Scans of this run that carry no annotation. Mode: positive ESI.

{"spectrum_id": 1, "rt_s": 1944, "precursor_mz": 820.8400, "moz": [625.906,803.496,802.196,801.377,810.654,784.813,626.978,812.432,787.417,811.321,789.488,593.310,781.539,759.685], "rel_int": [1.000,0.503,0.347,0.165,0.124,0.122,0.085,0.066,0.055,0.049,0.047,0.043,0.039,0.038]}

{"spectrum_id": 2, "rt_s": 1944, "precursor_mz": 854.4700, "moz": [837.294,838.339,805.067,291.253,561.413,335.233,309.143,353.179,749.300,397.114,711.131,793.357,485.125,804.289], "rel_int": [1.000,0.194,0.175,0.099,0.086,0.047,0.043,0.040,0.040,0.032,0.029,0.027,0.027,0.025]}

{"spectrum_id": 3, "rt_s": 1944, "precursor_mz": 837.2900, "moz": [291.254,309.131,335.357,485.243,397.190,601.435,793.357,710.962,319.202,513.400,353.247,749.355,705.412,247.228], "rel_int": [1.000,0.446,0.442,0.427,0.406,0.405,0.347,0.344,0.312,0.277,0.271,0.262,0.248,0.230]}

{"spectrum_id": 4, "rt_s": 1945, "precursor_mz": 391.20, "moz": [149.010,279.021,166.950,260.823,372.011,361.218,112.996,373.054,259.966,194.941,331.177,335.052,196.015,374.047], "rel_int": [1.000,0.404,0.217,0.136,0.128,0.062,0.057,0.055,0.042,0.040,0.035,0.031,0.021,0.018]}

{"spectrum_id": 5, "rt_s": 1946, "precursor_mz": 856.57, "moz": [838.369,837.347,839.355,291.136,806.103,562.388,794.329,335.219,805.442,292.288,353.113,397.167,529.469,807.031], "rel_int": [1.000,0.581,0.217,0.091,0.084,0.046,0.043,0.036,0.034,0.033,0.031,0.028,0.025,0.025]}

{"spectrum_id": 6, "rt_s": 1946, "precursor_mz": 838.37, "moz": [291.247,749.321,793.435,353.239,265.111,335.139,292.249,711.405,529.283,309.151,794.472,247.213,485.417,573.178], "rel_int": [1.000,0.335,0.334,0.312,0.303,0.273,0.249,0.237,0.223,0.219,0.213,0.202,0.184,0.161]}

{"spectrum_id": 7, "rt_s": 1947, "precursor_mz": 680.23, "moz": [661.474,548.380,662.472,435.319,322.287,549.390,566.415,663.547,436.330,209.173,567.412,453.263,323.281,550.337], "rel_int": [1.000,0.409,0.239,0.193,0.109,0.092,0.071,0.052,0.038,0.027,0.021,0.021,0.020,0.017]}

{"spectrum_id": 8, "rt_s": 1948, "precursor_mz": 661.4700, "moz": [548.445,435.354,322.293,549.412,643.452,547.472,209.202,452.354,436.367,530.446,339.277,323.271,321.255,453.425], "rel_int": [1.000,0.471,0.238,0.197,0.109,0.104,0.102,0.082,0.078,0.067,0.066,0.061,0.055,0.046]}

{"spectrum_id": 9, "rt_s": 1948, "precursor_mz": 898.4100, "moz": [881.368,882.344,291.208,880.712,353.125,397.136,309.163,837.376,441.223,529.232,335.273,485.157,793.325,573.235], "rel_int": [1.000,0.298,0.127,0.094,0.060,0.048,0.044,0.039,0.038,0.037,0.037,0.035,0.035,0.029]}

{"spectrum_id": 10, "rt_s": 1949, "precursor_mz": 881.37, "moz": [291.180,793.361,837.179,397.050,573.235,617.453,309.025,557.537,863.310,335.156,422.915,353.136,431.194,441.305], "rel_int": [1.000,0.625,0.476,0.444,0.442,0.373,0.369,0.357,0.334,0.297,0.286,0.269,0.266,0.258]}

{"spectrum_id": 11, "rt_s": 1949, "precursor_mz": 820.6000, "moz": [625.894,801.631,803.524,802.647,810.391,624.962,798.261,563.411,657.327,715.473,724.352,716.450,811.456,706.674], "rel_int": [1.000,0.842,0.614,0.502,0.206,0.195,0.186,0.130,0.125,0.112,0.104,0.101,0.100,0.099]}

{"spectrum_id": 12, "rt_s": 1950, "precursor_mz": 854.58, "moz": [837.369,838.314,291.156,804.928,335.067,353.152,397.267,793.401,265.060,529.164,247.239,749.317,561.423,309.160], "rel_int": [1.000,0.262,0.109,0.082,0.052,0.045,0.039,0.035,0.035,0.030,0.030,0.029,0.029,0.028]}

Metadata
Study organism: Uncultured marine microbial community
Acquired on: LTQ
Study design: Intact polar lipids were extracted from marine particulate organic matter collected in the water column of a Pacific Ocean trench region. Runs are labelled by sampling depth and ionization mode.
Run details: setting: water column depth 140 m; extract: intact polar lipids; material: marine particulate organic matter; method: positive ionization, LTQ
Project: Intact Polar Lipids from Marine Particulate Org Surface
